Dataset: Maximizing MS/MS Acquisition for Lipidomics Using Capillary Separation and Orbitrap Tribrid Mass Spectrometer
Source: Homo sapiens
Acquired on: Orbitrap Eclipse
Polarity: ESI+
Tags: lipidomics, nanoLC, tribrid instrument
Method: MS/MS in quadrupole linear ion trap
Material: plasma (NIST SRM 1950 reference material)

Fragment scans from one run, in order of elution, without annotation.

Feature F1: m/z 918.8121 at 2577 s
| 74.0430 | 8984 |
| 146.9000 | 879 |
| 264.2540 | 10000 |
| 264.7440 | 1844 |
| 310.0030 | 833 |
| 392.3510 | 1675 |
| 577.5600 | 1287 |
| 614.4980 | 1191 |
| 614.8010 | 891 |
| 636.7540 | 1456 |
| 680.7001 | 1015 |
| 774.5530 | 1146 |
| 833.7350 | 1571 |
| 872.6921 | 800 |

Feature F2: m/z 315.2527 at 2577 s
| 56.9330 | 3699 |
| 69.0340 | 2037 |
| 71.0190 | 3003 |
| 81.0770 | 2607 |
| 91.0891 | 3333 |
| 92.0870 | 1945 |
| 97.0710 | 2300 |
| 111.0780 | 1647 |
| 120.9980 | 5527 |
| 139.1391 | 10000 |
| 148.9970 | 3010 |
| 185.1710 | 3333 |
| 203.0961 | 9038 |
| 226.0600 | 1577 |

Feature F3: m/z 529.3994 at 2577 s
| 86.0640 | 922 |
| 102.0270 | 3938 |
| 103.0460 | 882 |
| 104.0930 | 8613 |
| 184.0811 | 10000 |
| 258.1390 | 213 |
| 346.3321 | 522 |
| 473.1870 | 214 |
| 511.4490 | 2479 |
| 529.3960 | 8091 |

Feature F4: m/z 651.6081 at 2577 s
| 81.0650 | 10000 |
| 95.1270 | 8913 |
| 97.0611 | 4452 |
| 123.0930 | 4114 |
| 135.0500 | 5135 |
| 149.1200 | 4986 |
| 163.1600 | 3215 |
| 165.0741 | 4398 |
| 265.2621 | 4017 |
| 335.3730 | 3758 |
| 389.3410 | 3228 |
| 425.8051 | 4657 |
| 509.8820 | 4883 |
| 551.9011 | 6456 |

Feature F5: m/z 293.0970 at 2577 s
| 56.9921 | 1694 |
| 58.9400 | 2140 |
| 69.0461 | 746 |
| 101.0471 | 10000 |
| 120.9830 | 809 |
| 123.0440 | 9805 |
| 137.0880 | 776 |
| 149.0060 | 3713 |
| 190.9921 | 696 |
| 196.9790 | 2324 |
| 219.0590 | 654 |
| 233.1550 | 1002 |
| 237.1770 | 812 |
| 275.0521 | 637 |

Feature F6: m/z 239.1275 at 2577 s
| 56.9760 | 2412 |
| 68.9850 | 728 |
| 73.0160 | 2761 |
| 89.0480 | 2247 |
| 91.0810 | 4348 |
| 95.0641 | 905 |
| 105.0090 | 1936 |
| 109.1150 | 981 |
| 123.1270 | 1472 |
| 133.1370 | 1035 |
| 137.1520 | 768 |
| 164.8350 | 754 |
| 221.0401 | 4880 |
| 239.1261 | 10000 |

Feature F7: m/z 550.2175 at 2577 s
| 221.0630 | 662 |
| 221.9801 | 677 |
| 225.0970 | 502 |
| 240.0141 | 837 |
| 241.0880 | 737 |
| 300.0341 | 492 |
| 356.7940 | 3186 |
| 372.1360 | 478 |
| 383.7320 | 605 |
| 384.6711 | 10000 |
| 426.8230 | 6016 |
| 468.9070 | 4392 |
| 497.3060 | 504 |
| 510.9250 | 1293 |

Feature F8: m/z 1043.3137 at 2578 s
| 356.8690 | 2391 |
| 384.6820 | 3816 |
| 385.0290 | 2238 |
| 399.8480 | 2375 |
| 426.4060 | 1494 |
| 426.7800 | 4910 |
| 468.8921 | 5825 |
| 483.9241 | 1635 |
| 510.6810 | 4141 |
| 511.0240 | 4260 |
| 525.9890 | 2900 |
| 552.9551 | 10000 |
| 584.9990 | 1807 |
| 698.9140 | 1459 |

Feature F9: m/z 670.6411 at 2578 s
| 81.0310 | 9004 |
| 83.1150 | 7691 |
| 95.1220 | 7626 |
| 109.1190 | 8757 |
| 119.1100 | 3807 |
| 125.0991 | 3774 |
| 149.0970 | 8095 |
| 150.1411 | 3331 |
| 205.2080 | 3599 |
| 264.3281 | 3805 |
| 371.4370 | 9745 |
| 372.3640 | 10000 |
| 372.7541 | 3574 |
| 373.3670 | 6877 |

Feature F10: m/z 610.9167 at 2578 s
| 221.0840 | 2484 |
| 239.0510 | 3350 |
| 240.0530 | 1875 |
| 285.9250 | 1293 |
| 299.0131 | 1917 |
| 299.9500 | 2542 |
| 354.9870 | 3530 |
| 355.3531 | 1766 |
| 356.0910 | 10000 |
| 426.9400 | 1854 |
| 441.8130 | 1312 |
| 510.6920 | 1116 |
| 511.0310 | 1730 |
| 542.7810 | 1211 |

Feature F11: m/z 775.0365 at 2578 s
| 314.2300 | 4990 |
| 315.3080 | 10000 |
| 383.8190 | 1615 |
| 425.8000 | 1871 |
| 440.8890 | 1127 |
| 467.6640 | 1053 |
| 468.0280 | 1403 |
| 482.9720 | 1043 |
| 509.9010 | 3538 |
| 513.8040 | 1415 |
| 541.8910 | 2361 |
| 577.9041 | 1050 |
| 605.0721 | 1250 |
| 715.0090 | 2115 |

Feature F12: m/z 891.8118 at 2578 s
| 81.0461 | 2834 |
| 341.4201 | 2993 |
| 589.4211 | 3464 |
| 590.6040 | 3215 |
| 591.4481 | 5972 |
| 592.4481 | 6250 |
| 592.8071 | 3672 |
| 593.5110 | 10000 |
| 594.4750 | 4287 |
| 602.4730 | 3828 |
| 603.5060 | 6611 |
| 604.5651 | 9668 |
| 617.4970 | 2874 |
| 623.5580 | 5972 |

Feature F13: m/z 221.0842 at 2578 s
| 44.9510 | 378 |
| 57.0051 | 627 |
| 73.0330 | 1884 |
| 74.9650 | 798 |
| 91.0161 | 1830 |
| 93.0270 | 1285 |
| 95.0290 | 513 |
| 121.1340 | 602 |
| 149.0231 | 10000 |
| 162.9570 | 601 |
| 166.9461 | 417 |
| 177.0180 | 671 |
| 180.9850 | 415 |
| 208.9250 | 833 |

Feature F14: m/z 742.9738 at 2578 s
| 184.1320 | 10000 |
| 398.8860 | 2422 |
| 412.0080 | 3814 |
| 426.9371 | 2439 |
| 453.9360 | 4301 |
| 468.6680 | 2319 |
| 495.6940 | 4356 |
| 496.1040 | 4479 |
| 510.8060 | 3982 |
| 511.1420 | 3308 |
| 524.8630 | 3004 |
| 537.7940 | 7051 |
| 538.1220 | 6309 |
| 619.9340 | 6640 |

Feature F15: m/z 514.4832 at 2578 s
| 73.9111 | 229 |
| 88.1230 | 10000 |
| 100.0790 | 1233 |
| 102.0790 | 283 |
| 119.0631 | 231 |
| 134.8520 | 292 |
| 356.8370 | 703 |
| 371.9190 | 251 |
| 385.0750 | 652 |
| 407.2581 | 232 |
| 426.7150 | 713 |
| 427.1310 | 254 |
| 474.7830 | 367 |

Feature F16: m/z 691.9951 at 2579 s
| 95.0300 | 1292 |
| 370.3820 | 2499 |
| 381.9451 | 1852 |
| 423.6940 | 1444 |
| 465.8531 | 1628 |
| 466.9440 | 2710 |
| 480.8800 | 1526 |
| 507.9460 | 4456 |
| 508.8880 | 1406 |
| 512.8391 | 1539 |
| 522.8860 | 3340 |
| 549.9880 | 10000 |
| 554.8420 | 1862 |
| 581.8721 | 1573 |

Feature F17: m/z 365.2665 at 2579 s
| 82.9420 | 3511 |
| 85.0990 | 3577 |
| 94.9920 | 4969 |
| 143.0911 | 5203 |
| 147.0270 | 5778 |
| 149.0311 | 9019 |
| 157.0171 | 5696 |
| 177.0431 | 4972 |
| 197.0740 | 7827 |
| 252.0841 | 3282 |
| 260.1160 | 3724 |
| 305.1170 | 4147 |
| 323.1340 | 5013 |
| 347.1750 | 10000 |

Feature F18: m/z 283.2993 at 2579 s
| 54.9531 | 1027 |
| 88.1151 | 3696 |
| 142.0721 | 10000 |

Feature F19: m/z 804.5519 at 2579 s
| 86.1011 | 846 |
| 146.9030 | 1265 |
| 149.1561 | 495 |
| 184.0780 | 3750 |
| 313.3380 | 684 |
| 354.9821 | 412 |
| 495.3230 | 743 |
| 551.4310 | 781 |
| 599.5400 | 944 |
| 607.3871 | 393 |
| 621.1210 | 681 |
| 621.5360 | 10000 |
| 622.4321 | 347 |
| 745.5580 | 5215 |

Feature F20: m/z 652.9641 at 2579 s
| 369.4331 | 7178 |
| 370.4270 | 10000 |
| 387.6780 | 2642 |
| 429.0341 | 2333 |
| 429.7471 | 4238 |
| 444.7521 | 4746 |
| 471.8860 | 7065 |
| 486.7990 | 2446 |
| 513.8900 | 5322 |
| 529.0080 | 9224 |
| 531.9800 | 4277 |
| 555.9530 | 6606 |
| 588.0250 | 3757 |
| 613.8041 | 2710 |

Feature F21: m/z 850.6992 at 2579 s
| 184.0190 | 5264 |
| 311.0721 | 1639 |
| 313.2350 | 1338 |
| 549.5170 | 1641 |
| 550.4951 | 3284 |
| 551.5190 | 7021 |
| 552.4650 | 1826 |
| 553.5751 | 1700 |
| 563.5181 | 1748 |
| 575.5771 | 1378 |
| 576.5031 | 3296 |
| 577.5701 | 10000 |
| 578.5240 | 1736 |
| 579.5810 | 2087 |

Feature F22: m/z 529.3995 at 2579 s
| 86.0850 | 763 |
| 102.1311 | 4070 |
| 104.0990 | 8584 |
| 105.0531 | 2441 |
| 183.9400 | 10000 |
| 184.8910 | 1685 |
| 185.1930 | 2098 |
| 369.3520 | 7314 |
| 414.2151 | 665 |
| 451.0980 | 546 |
| 453.3210 | 553 |
| 495.4910 | 702 |
| 512.4710 | 2900 |
| 513.4030 | 631 |

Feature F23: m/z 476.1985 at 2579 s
| 88.0480 | 5972 |
| 123.1480 | 2646 |
| 142.1550 | 10000 |
| 148.9220 | 2355 |
| 225.8990 | 2305 |
| 227.0281 | 3840 |
| 238.9930 | 2644 |
| 241.0801 | 2566 |
| 241.9100 | 5044 |
| 297.9481 | 2866 |
| 301.0540 | 2391 |
| 302.0300 | 3958 |
| 372.1440 | 4543 |
| 412.4950 | 2539 |

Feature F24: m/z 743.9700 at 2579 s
| 399.8311 | 1432 |
| 400.7771 | 1117 |
| 412.7930 | 3208 |
| 454.7380 | 3557 |
| 455.1490 | 1154 |
| 469.8181 | 3582 |
| 483.8831 | 1118 |
| 496.9000 | 4634 |
| 511.7280 | 3967 |
| 512.1300 | 2347 |
| 526.0441 | 1482 |
| 538.9130 | 10000 |
| 579.0410 | 1663 |
| 620.9510 | 9248 |

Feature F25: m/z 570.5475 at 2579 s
| 67.0061 | 4018 |
| 69.0300 | 4024 |
| 71.0321 | 7119 |
| 81.0721 | 7760 |
| 83.0800 | 5843 |
| 85.0520 | 3941 |
| 95.0871 | 10000 |
| 97.1171 | 5600 |
| 99.0820 | 2741 |
| 109.1041 | 6253 |
| 121.0830 | 4503 |
| 135.0430 | 4833 |
| 225.1930 | 8718 |
| 272.2180 | 9498 |

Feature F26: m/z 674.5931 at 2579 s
| 354.9190 | 2291 |
| 369.7750 | 2232 |
| 382.7560 | 7194 |
| 397.7830 | 2317 |
| 398.7161 | 2444 |
| 424.3700 | 2139 |
| 424.9140 | 5101 |
| 439.9531 | 2226 |
| 466.7090 | 4368 |
| 467.1100 | 2168 |
| 481.8520 | 1845 |
| 508.8060 | 5234 |
| 523.9270 | 2959 |
| 551.0150 | 10000 |

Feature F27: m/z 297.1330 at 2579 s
| 55.0090 | 5098 |
| 56.9221 | 2018 |
| 69.0331 | 2085 |
| 73.0250 | 3391 |
| 74.9570 | 1306 |
| 81.0470 | 3083 |
| 83.0721 | 1445 |
| 90.8880 | 1881 |
| 95.1280 | 1428 |
| 224.8930 | 1849 |
| 225.2020 | 2712 |
| 227.0860 | 10000 |
| 229.0230 | 1875 |
| 283.0221 | 2661 |

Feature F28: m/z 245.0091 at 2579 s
| 54.9501 | 5842 |
| 56.9581 | 1782 |
| 69.0571 | 1685 |
| 83.0790 | 5640 |
| 84.0930 | 4539 |
| 99.1240 | 7507 |
| 119.0780 | 2407 |
| 133.0630 | 2984 |
| 144.8931 | 5713 |
| 147.1620 | 1895 |
| 160.9391 | 6396 |
| 162.9350 | 10000 |
| 217.0860 | 4065 |
| 227.0540 | 2028 |

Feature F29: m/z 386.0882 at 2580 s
| 74.0260 | 1206 |
| 91.1031 | 1052 |
| 99.0850 | 1847 |
| 148.9530 | 1274 |
| 167.0530 | 943 |
| 219.0450 | 2656 |
| 224.9620 | 2998 |
| 226.0650 | 3391 |
| 238.9901 | 1050 |
| 239.9980 | 1984 |
| 245.0350 | 2532 |
| 262.9590 | 1609 |
| 296.2340 | 860 |
| 357.7420 | 10000 |

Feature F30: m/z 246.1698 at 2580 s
| 55.0291 | 776 |
| 57.8980 | 505 |
| 68.9930 | 4932 |
| 83.0030 | 747 |
| 97.0360 | 1285 |
| 111.0591 | 723 |
| 113.9800 | 673 |
| 115.0920 | 10000 |
| 131.9531 | 629 |
| 161.9900 | 2288 |
| 163.9330 | 801 |
| 190.1510 | 466 |
| 218.1010 | 514 |
| 228.1260 | 505 |

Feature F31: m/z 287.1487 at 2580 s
| 57.0171 | 2581 |
| 69.0040 | 2844 |
| 73.0680 | 1907 |
| 81.0861 | 3364 |
| 95.0900 | 2438 |
| 99.0480 | 10000 |
| 106.9930 | 1581 |
| 121.1240 | 1533 |
| 135.0750 | 3586 |
| 147.1330 | 1769 |
| 148.9440 | 1597 |
| 160.9950 | 2471 |
| 162.9601 | 2206 |
| 269.1511 | 2201 |

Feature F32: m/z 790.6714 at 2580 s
| 86.1220 | 293 |
| 142.0650 | 6807 |
| 184.0840 | 10000 |
| 185.0210 | 2517 |
| 186.0580 | 730 |
| 337.3520 | 278 |
| 519.7380 | 221 |
| 526.1210 | 266 |
| 561.9820 | 236 |
| 731.5680 | 343 |

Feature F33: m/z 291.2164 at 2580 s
| 56.9330 | 7128 |
| 58.9251 | 3552 |
| 89.0951 | 1579 |
| 93.0870 | 1323 |
| 95.0791 | 1393 |
| 104.9660 | 2160 |
| 109.1490 | 1882 |
| 121.1240 | 10000 |
| 123.0731 | 2064 |
| 137.1710 | 1669 |
| 197.0370 | 5470 |
| 212.9921 | 1428 |
| 245.2820 | 1931 |
| 273.1530 | 2525 |

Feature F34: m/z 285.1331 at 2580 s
| 54.9340 | 2584 |
| 57.0481 | 3382 |
| 62.9500 | 1803 |
| 71.0990 | 2616 |
| 85.0010 | 1766 |
| 88.0650 | 6194 |
| 88.9901 | 2961 |
| 98.9891 | 7194 |
| 121.0600 | 1687 |
| 142.0740 | 8405 |
| 143.0271 | 9078 |
| 144.0340 | 10000 |
| 160.0051 | 2212 |
| 268.8110 | 4717 |

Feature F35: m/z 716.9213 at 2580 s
| 384.7451 | 4961 |
| 385.7290 | 6030 |
| 427.8460 | 7363 |
| 468.8390 | 3127 |
| 469.9120 | 6772 |
| 511.8310 | 10000 |
| 512.2350 | 3433 |
| 515.8231 | 4644 |
| 522.7920 | 2825 |
| 544.0071 | 4348 |
| 564.7870 | 3047 |
| 580.0270 | 5986 |
| 592.8770 | 3193 |
| 607.0250 | 4512 |

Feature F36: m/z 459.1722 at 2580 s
| 91.0811 | 3252 |
| 149.0420 | 5825 |
| 158.9581 | 8984 |
| 166.8920 | 4856 |
| 168.0181 | 3232 |
| 221.0930 | 6270 |
| 222.0220 | 4519 |
| 225.0921 | 8447 |
| 226.0701 | 7568 |
| 239.0901 | 5698 |
| 240.0470 | 4763 |
| 299.6890 | 2644 |
| 300.0740 | 7124 |
| 383.3550 | 10000 |

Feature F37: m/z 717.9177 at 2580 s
| 184.0030 | 10000 |
| 384.8630 | 3184 |
| 386.7690 | 2925 |
| 428.8631 | 3101 |
| 443.7951 | 2365 |
| 469.1671 | 2659 |
| 513.8751 | 5391 |
| 524.6561 | 3230 |
| 525.0541 | 3586 |
| 553.9850 | 2422 |
| 566.8660 | 2534 |
| 567.3600 | 2520 |
| 609.0440 | 3921 |
| 659.0330 | 2830 |

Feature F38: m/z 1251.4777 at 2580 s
| 134.8831 | 2983 |
| 454.0160 | 2722 |
| 468.8500 | 3474 |
| 506.0870 | 2871 |
| 509.7470 | 3181 |
| 510.8120 | 8569 |
| 514.8940 | 2473 |
| 537.1730 | 3130 |
| 537.8430 | 3523 |
| 577.7921 | 2474 |
| 616.6700 | 3611 |
| 618.9390 | 10000 |
| 619.9370 | 6978 |
| 715.1450 | 3220 |

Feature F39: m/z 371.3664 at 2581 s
| 57.0031 | 1824 |
| 71.0471 | 2637 |
| 73.0230 | 2920 |
| 91.0680 | 2771 |
| 95.0681 | 2328 |
| 101.0331 | 4492 |
| 109.0851 | 1956 |
| 111.0161 | 7891 |
| 129.0090 | 10000 |
| 147.0430 | 4714 |
| 149.0970 | 2435 |
| 284.9850 | 4587 |
| 355.0660 | 1921 |
| 357.7880 | 3345 |

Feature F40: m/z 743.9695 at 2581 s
| 184.0390 | 6338 |
| 369.3060 | 4709 |
| 413.9140 | 3105 |
| 428.8560 | 2820 |
| 455.8630 | 4482 |
| 470.8210 | 1899 |
| 497.9190 | 4097 |
| 511.7820 | 2935 |
| 512.7921 | 8926 |
| 526.9221 | 2109 |
| 539.8170 | 4006 |
| 540.1670 | 2006 |
| 620.9020 | 1644 |
| 621.8290 | 10000 |

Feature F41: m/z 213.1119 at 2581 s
| 55.0260 | 6990 |
| 68.9960 | 10000 |
| 70.9650 | 2615 |
| 83.1001 | 2846 |
| 95.0600 | 2911 |
| 99.0260 | 4605 |
| 109.0751 | 2381 |
| 111.0590 | 3358 |
| 121.0250 | 2963 |
| 126.0970 | 3158 |
| 127.1011 | 2453 |
| 141.0130 | 3311 |
| 157.0770 | 4522 |
| 195.0780 | 3641 |

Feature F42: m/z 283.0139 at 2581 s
| 54.9971 | 1050 |
| 88.1141 | 3931 |
| 142.0511 | 10000 |

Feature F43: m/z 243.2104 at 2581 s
| 54.9350 | 8119 |
| 56.9030 | 6017 |
| 81.0731 | 5130 |
| 95.1220 | 10000 |
| 102.0450 | 5416 |
| 109.1310 | 5195 |
| 113.0811 | 6465 |
| 133.1050 | 5238 |
| 135.1281 | 7258 |
| 145.0781 | 3173 |
| 147.1040 | 5382 |
| 159.1030 | 4286 |
| 161.0851 | 6351 |
| 187.0090 | 3411 |

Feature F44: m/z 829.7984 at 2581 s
| 95.0341 | 914 |
| 151.0150 | 1013 |
| 183.9950 | 3660 |
| 225.1340 | 1124 |
| 298.8951 | 1019 |
| 355.1900 | 1534 |
| 524.5421 | 2769 |
| 525.6140 | 2654 |
| 570.5861 | 2725 |
| 571.6500 | 6602 |
| 572.5590 | 10000 |
| 648.5360 | 1628 |
| 649.1161 | 575 |
| 772.4561 | 816 |

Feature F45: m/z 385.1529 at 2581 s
| 73.0121 | 2184 |
| 148.9731 | 2122 |
| 221.2371 | 2139 |
| 223.2290 | 2422 |
| 225.0780 | 5215 |
| 225.9540 | 3906 |
| 227.0800 | 10000 |
| 228.9860 | 1686 |
| 239.0791 | 2937 |
| 239.9891 | 1761 |
| 241.0400 | 4409 |
| 299.0500 | 1771 |
| 300.9730 | 2920 |
| 359.0340 | 2023 |

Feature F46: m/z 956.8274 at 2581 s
| 81.0261 | 4558 |
| 82.9710 | 2465 |
| 100.0350 | 10000 |
| 135.0040 | 2074 |
| 160.9880 | 1865 |
| 173.1280 | 2502 |
| 184.0731 | 2939 |
| 264.2230 | 6733 |
| 307.1730 | 1885 |
| 605.4570 | 3433 |
| 615.9570 | 1741 |
| 635.3550 | 1816 |
| 650.5370 | 2211 |
| 865.5860 | 2144 |

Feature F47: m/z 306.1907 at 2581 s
| 82.9421 | 721 |
| 85.1071 | 923 |
| 88.0760 | 6279 |
| 99.0200 | 10000 |
| 112.9270 | 1992 |
| 162.0691 | 936 |
| 178.2011 | 714 |
| 186.9001 | 779 |
| 190.0881 | 1418 |
| 217.9100 | 967 |
| 246.1340 | 826 |
| 264.2160 | 1200 |
| 287.9951 | 1389 |
| 289.1810 | 1356 |

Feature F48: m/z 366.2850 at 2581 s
| 56.9140 | 5277 |
| 58.0240 | 2189 |
| 58.9540 | 2250 |
| 68.9890 | 2390 |
| 70.9880 | 2193 |
| 73.8870 | 1971 |
| 81.0230 | 2096 |
| 84.9940 | 2178 |
| 88.0970 | 10000 |
| 97.0640 | 2144 |
| 101.0620 | 7500 |
| 123.1280 | 2854 |
| 149.0671 | 2094 |
| 349.3180 | 4316 |

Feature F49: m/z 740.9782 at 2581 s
| 184.0280 | 10000 |
| 185.0390 | 2446 |
| 185.9870 | 3762 |
| 409.7450 | 2225 |
| 466.7160 | 2756 |
| 493.7891 | 2571 |
| 495.4390 | 3291 |
| 508.7231 | 5200 |
| 509.1320 | 3345 |
| 535.9140 | 8521 |
| 555.1281 | 1919 |
| 617.8101 | 3896 |
| 618.2231 | 2162 |
| 657.1520 | 2529 |

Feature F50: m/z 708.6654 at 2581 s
| 79.0070 | 4265 |
| 95.0290 | 4906 |
| 102.9591 | 4631 |
| 160.9971 | 4166 |
| 184.0730 | 7641 |
| 233.0720 | 6274 |
| 383.3640 | 7646 |
| 384.3480 | 10000 |
| 540.8851 | 5201 |
| 551.3410 | 6624 |
| 619.9221 | 5552 |
| 655.5870 | 4975 |
| 663.0161 | 4054 |
| 666.3870 | 6945 |

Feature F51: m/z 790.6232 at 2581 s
| 70.9820 | 268 |
| 86.1201 | 443 |
| 87.9470 | 269 |
| 142.0640 | 1838 |
| 183.9810 | 10000 |
| 185.0040 | 2473 |
| 186.0561 | 1588 |
| 311.2590 | 216 |
| 330.1970 | 201 |
| 567.7520 | 206 |
| 649.6230 | 270 |
| 731.3490 | 225 |

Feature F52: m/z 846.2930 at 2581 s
| 149.0561 | 1251 |
| 184.0341 | 3047 |
| 221.1470 | 5806 |
| 224.9361 | 7812 |
| 239.1331 | 10000 |
| 286.3110 | 2344 |
| 294.9530 | 5454 |
| 299.1570 | 2520 |
| 313.1521 | 1622 |
| 355.0990 | 1371 |
| 369.1440 | 2430 |
| 549.5330 | 5425 |
| 573.8590 | 2217 |
| 663.6340 | 1726 |

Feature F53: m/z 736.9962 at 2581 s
| 184.0620 | 3545 |
| 384.9211 | 6196 |
| 426.7110 | 4148 |
| 441.6950 | 2695 |
| 468.8670 | 3831 |
| 483.8730 | 3342 |
| 510.8460 | 5317 |
| 537.8480 | 3254 |
| 552.9720 | 10000 |
| 616.9760 | 4285 |
| 619.9610 | 6440 |
| 658.8041 | 9419 |
| 659.2971 | 2673 |
| 736.9891 | 5967 |

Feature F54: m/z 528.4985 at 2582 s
| 85.0540 | 1091 |
| 102.0250 | 10000 |
| 104.1370 | 380 |
| 183.9510 | 246 |
| 284.2070 | 204 |
| 402.7770 | 234 |

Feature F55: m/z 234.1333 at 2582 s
| 54.9690 | 754 |
| 57.0590 | 1002 |
| 70.9870 | 723 |
| 83.0780 | 2168 |
| 89.1220 | 659 |
| 99.0620 | 821 |
| 101.1121 | 1527 |
| 110.9510 | 4746 |
| 129.0880 | 934 |
| 155.0380 | 7339 |
| 173.0670 | 10000 |
| 178.0240 | 908 |
| 206.1280 | 1309 |
| 217.1200 | 8472 |

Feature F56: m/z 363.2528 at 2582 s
| 57.0111 | 5508 |
| 80.9690 | 428 |
| 84.0370 | 488 |
| 89.0690 | 449 |
| 123.0891 | 1271 |
| 143.0730 | 662 |
| 148.9550 | 10000 |
| 194.9871 | 545 |
| 202.0670 | 972 |
| 250.7560 | 615 |
| 251.1220 | 1044 |
| 306.7650 | 618 |
| 321.1480 | 559 |
| 345.1530 | 674 |

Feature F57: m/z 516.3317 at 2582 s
| 74.0000 | 433 |
| 88.0641 | 725 |
| 90.0250 | 330 |
| 102.0721 | 10000 |
| 119.0760 | 1788 |
| 127.0490 | 338 |
| 135.1790 | 460 |
| 327.2480 | 557 |
| 355.1920 | 1505 |
| 415.2950 | 311 |
| 457.1350 | 261 |
| 481.4571 | 215 |

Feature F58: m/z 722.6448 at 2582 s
| 74.0431 | 10000 |
| 88.0801 | 850 |
| 102.0811 | 1187 |
| 123.1581 | 674 |
| 184.1111 | 1099 |
| 215.9531 | 605 |
| 361.0300 | 657 |
| 468.1420 | 653 |
| 476.2250 | 1071 |
| 523.1650 | 787 |
| 600.5970 | 1093 |
| 617.7590 | 592 |
| 653.4911 | 688 |
| 665.1810 | 537 |

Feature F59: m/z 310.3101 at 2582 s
| 56.9270 | 4114 |
| 58.9211 | 6450 |
| 60.0170 | 1681 |
| 81.0690 | 1289 |
| 85.1071 | 1663 |
| 95.1110 | 1339 |
| 97.0871 | 3823 |
| 101.0721 | 10000 |
| 121.1331 | 1414 |
| 123.0320 | 1700 |
| 149.1120 | 2220 |
| 250.0181 | 1471 |
| 265.2690 | 1628 |
| 275.3010 | 1473 |

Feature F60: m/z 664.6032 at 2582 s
| 369.1441 | 1322 |
| 414.7560 | 1295 |
| 440.1860 | 1412 |
| 456.8271 | 1571 |
| 495.2401 | 3821 |
| 496.3140 | 10000 |
| 498.8680 | 1683 |
| 513.8730 | 1451 |
| 540.8720 | 3210 |
| 551.3260 | 1993 |
| 552.3690 | 7769 |
| 608.4280 | 4961 |
| 622.7921 | 1853 |
| 664.5961 | 1617 |
